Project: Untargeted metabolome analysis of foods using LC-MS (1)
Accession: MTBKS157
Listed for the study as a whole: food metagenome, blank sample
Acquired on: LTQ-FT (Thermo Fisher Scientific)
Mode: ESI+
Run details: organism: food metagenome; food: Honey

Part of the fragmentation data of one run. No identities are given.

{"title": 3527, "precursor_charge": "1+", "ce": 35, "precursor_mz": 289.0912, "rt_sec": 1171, "peaks": [[127.054,30],[145.021,17],[168.952,9],[171.022,8],[192.939,9],[199.076,12],[211.009,11],[214.907,9],[223.011,14],[243.052,18],[253.081,44],[261.098,17],[271.051,100],[280.132,13]]}

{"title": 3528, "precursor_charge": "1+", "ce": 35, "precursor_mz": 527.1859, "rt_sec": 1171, "peaks": [[347.190,7],[365.240,11],[379.271,3],[473.364,6],[491.332,19],[509.297,100]]}

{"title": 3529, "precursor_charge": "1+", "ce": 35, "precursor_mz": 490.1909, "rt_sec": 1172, "peaks": [[310.223,12],[454.069,5],[472.187,100]]}

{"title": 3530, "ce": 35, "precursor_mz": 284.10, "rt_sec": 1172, "peaks": [[151.946,100],[266.050,3]]}

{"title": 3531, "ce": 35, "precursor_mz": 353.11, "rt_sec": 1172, "peaks": [[196.976,8],[227.143,10],[232.931,29],[234.931,12],[245.068,9],[262.976,35],[264.152,8],[285.340,8],[306.216,12],[316.163,16],[317.175,24],[322.220,11],[334.226,100],[335.250,79]]}

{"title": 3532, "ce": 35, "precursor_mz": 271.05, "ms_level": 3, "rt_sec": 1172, "peaks": [[80.782,9],[127.019,24],[169.158,9],[176.905,8],[193.041,11],[211.137,21],[222.905,40],[225.074,26],[227.269,10],[229.043,13],[235.076,23],[241.071,12],[243.120,36],[253.150,100]]}

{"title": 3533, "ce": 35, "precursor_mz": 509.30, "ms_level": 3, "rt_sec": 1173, "peaks": [[245.009,6],[329.172,81],[347.136,55],[365.172,5],[371.311,3],[389.260,6],[407.279,5],[413.380,4],[473.265,17],[491.216,100]]}

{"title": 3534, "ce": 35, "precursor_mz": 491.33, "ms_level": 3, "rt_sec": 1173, "peaks": [[256.189,12],[269.241,13],[299.348,17],[311.206,64],[329.152,73],[330.082,15],[346.073,15],[371.192,26],[377.545,14],[389.237,13],[413.142,14],[431.321,34],[455.441,22],[473.369,100]]}

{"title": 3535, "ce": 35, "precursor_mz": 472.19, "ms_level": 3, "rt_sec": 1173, "peaks": [[166.062,4],[292.198,14],[310.112,100],[406.192,4],[454.193,19]]}

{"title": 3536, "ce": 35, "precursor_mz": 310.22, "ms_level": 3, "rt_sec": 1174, "peaks": [[120.073,7],[166.111,14],[178.160,6],[216.217,3],[264.154,17],[282.133,21],[292.106,100]]}

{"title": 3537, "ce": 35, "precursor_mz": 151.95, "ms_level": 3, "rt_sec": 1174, "peaks": [[135.050,100]]}

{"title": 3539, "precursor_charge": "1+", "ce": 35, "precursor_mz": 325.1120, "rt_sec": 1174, "peaks": [[126.964,3],[144.885,6],[162.875,12],[216.923,3],[252.987,8],[258.142,3],[258.944,13],[270.984,26],[288.287,16],[288.910,100],[306.934,15]]}

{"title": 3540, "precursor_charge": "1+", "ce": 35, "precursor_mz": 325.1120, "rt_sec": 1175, "peaks": [[162.799,5],[163.909,7],[217.983,5],[254.033,8],[259.070,4],[259.917,11],[269.293,25],[271.960,23],[289.852,100],[308.253,21]]}

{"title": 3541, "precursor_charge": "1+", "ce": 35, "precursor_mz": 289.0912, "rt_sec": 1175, "peaks": [[126.991,40],[144.896,18],[162.970,6],[199.020,11],[211.143,13],[223.070,11],[225.055,7],[234.975,8],[241.111,10],[243.061,15],[253.019,42],[260.841,8],[271.120,100],[280.106,10]]}

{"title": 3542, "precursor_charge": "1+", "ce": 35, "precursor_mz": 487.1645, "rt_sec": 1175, "peaks": [[277.318,7],[288.131,6],[288.941,37],[306.245,5],[306.934,13],[324.257,21],[324.983,100],[443.213,5],[450.928,6],[459.522,5],[465.172,8],[468.233,30],[469.198,26],[475.257,8]]}

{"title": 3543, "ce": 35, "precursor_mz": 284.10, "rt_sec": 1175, "peaks": [[152.054,100]]}

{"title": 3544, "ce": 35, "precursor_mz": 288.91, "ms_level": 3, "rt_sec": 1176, "peaks": [[125.152,5],[126.978,16],[144.992,11],[162.763,5],[180.843,7],[204.945,6],[210.964,6],[216.937,6],[222.881,12],[229.057,11],[243.013,20],[252.906,75],[261.375,8],[271.077,100]]}

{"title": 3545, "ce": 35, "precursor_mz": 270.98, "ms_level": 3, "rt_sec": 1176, "peaks": [[126.888,53],[136.982,10],[144.998,28],[151.124,23],[181.036,20],[185.054,14],[189.068,11],[193.052,57],[217.072,28],[223.135,21],[225.229,13],[235.124,45],[241.117,95],[253.133,100]]}

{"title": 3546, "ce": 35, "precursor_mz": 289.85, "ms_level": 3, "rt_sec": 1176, "peaks": [[127.248,13],[136.030,14],[162.401,17],[197.200,11],[210.004,21],[211.995,35],[218.221,20],[262.075,40],[271.990,100]]}

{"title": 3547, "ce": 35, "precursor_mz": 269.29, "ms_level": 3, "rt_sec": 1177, "peaks": [[212.145,21],[213.117,100],[253.199,6]]}

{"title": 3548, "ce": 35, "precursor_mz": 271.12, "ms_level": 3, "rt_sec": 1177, "peaks": [[122.837,15],[127.075,84],[151.123,21],[155.240,20],[163.067,41],[167.038,28],[173.007,13],[211.141,37],[222.557,25],[225.164,17],[235.163,34],[241.133,32],[243.214,100],[253.077,81]]}

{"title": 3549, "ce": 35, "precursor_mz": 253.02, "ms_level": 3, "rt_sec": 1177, "peaks": [[135.040,21],[139.024,24],[148.864,29],[165.163,59],[171.133,16],[177.061,26],[184.856,17],[188.943,22],[192.957,21],[195.046,42],[205.015,33],[207.063,32],[223.010,46],[234.888,100]]}

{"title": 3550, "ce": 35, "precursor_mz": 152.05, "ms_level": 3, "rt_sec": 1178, "peaks": [[109.936,8],[135.023,100]]}

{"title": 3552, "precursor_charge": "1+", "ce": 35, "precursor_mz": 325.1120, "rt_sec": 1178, "peaks": [[126.986,3],[144.926,6],[162.864,12],[252.964,8],[258.811,15],[271.038,23],[288.766,100],[307.078,11]]}

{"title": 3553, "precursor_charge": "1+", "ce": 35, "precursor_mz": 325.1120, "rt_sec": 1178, "peaks": [[162.900,5],[163.844,5],[253.995,10],[258.834,4],[259.758,11],[268.168,4],[269.168,22],[272.010,22],[289.793,100],[308.012,23]]}

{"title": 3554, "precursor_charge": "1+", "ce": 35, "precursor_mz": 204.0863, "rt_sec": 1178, "peaks": [[83.900,4],[95.907,16],[113.945,60],[125.949,26],[137.974,27],[143.918,10],[145.054,5],[150.042,7],[155.989,22],[167.950,100],[185.996,41]]}

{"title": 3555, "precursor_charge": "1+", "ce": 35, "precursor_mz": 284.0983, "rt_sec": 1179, "peaks": [[152.038,100]]}

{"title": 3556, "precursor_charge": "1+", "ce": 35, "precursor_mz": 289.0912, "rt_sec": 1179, "peaks": [[126.999,34],[145.013,12],[162.798,4],[169.096,4],[199.134,6],[211.057,7],[222.995,8],[225.021,6],[234.930,6],[241.041,6],[243.144,11],[252.978,39],[261.070,4],[270.969,100]]}

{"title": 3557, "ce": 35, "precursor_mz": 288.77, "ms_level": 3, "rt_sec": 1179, "peaks": [[162.814,10],[164.918,8],[183.019,18],[184.930,9],[189.193,23],[194.897,11],[211.200,11],[223.164,28],[227.185,7],[235.061,54],[241.066,21],[242.982,30],[252.954,85],[271.155,100]]}

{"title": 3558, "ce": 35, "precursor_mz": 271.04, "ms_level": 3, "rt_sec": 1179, "peaks": [[97.059,8],[98.919,8],[126.993,15],[140.412,7],[145.023,10],[165.206,10],[176.673,8],[193.250,9],[207.141,8],[213.212,6],[217.109,17],[235.020,15],[241.140,14],[253.006,100]]}
